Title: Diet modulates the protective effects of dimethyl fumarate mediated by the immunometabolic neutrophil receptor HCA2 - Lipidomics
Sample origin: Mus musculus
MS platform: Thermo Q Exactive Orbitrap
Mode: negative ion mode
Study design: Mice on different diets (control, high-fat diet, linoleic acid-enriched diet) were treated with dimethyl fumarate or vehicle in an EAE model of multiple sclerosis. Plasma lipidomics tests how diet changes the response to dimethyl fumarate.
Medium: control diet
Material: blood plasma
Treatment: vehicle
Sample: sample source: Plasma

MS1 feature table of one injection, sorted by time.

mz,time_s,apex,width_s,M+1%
1536.883,807,1.2e5,14,71
722.517,807,1.1e5,12,50
934.662,807,9.2e4,19,59
906.589,807,9.0e4,14,62
1449.852,807,8.5e4,11,76
940.686,807,6.3e4,12,-
974.578,807,5.7e4,16,62
910.619,807,4.4e4,11,-
1042.568,807,4.1e4,12,58
936.637,807,4.0e4,18,83
866.677,807,3.9e4,9,-
1494.912,810,4.9e5,16,83
920.650,810,4.4e5,14,56
869.652,810,4.0e5,16,47
868.649,810,2.4e5,22,-
988.638,810,1.1e5,11,55
896.689,810,9.9e4,9,53
1562.897,810,8.4e4,13,92
1100.841,810,5.5e4,9,72
1630.884,810,4.0e4,9,-
1056.626,810,3.8e4,9,-
566.555,812,3.7e4,8,-
384.937,812,3.7e4,25,-
786.571,814,1.2e5,17,49
529.465,814,1.0e5,13,39
612.560,814,5.3e4,13,-
748.533,814,4.4e4,26,-
525.434,814,3.8e4,20,-
916.650,816,1.7e5,19,58
764.564,818,2.3e5,13,44
1034.741,818,7.3e4,13,69
1120.545,818,6.8e4,39,-
1538.504,818,5.8e4,28,-
832.551,818,4.7e4,11,-
1324.507,818,4.6e4,17,-
872.584,818,4.3e4,11,-
844.612,818,3.9e4,11,-
1270.532,818,3.8e4,11,-
994.604,820,6.2e5,19,55
1062.592,820,4.9e5,19,54
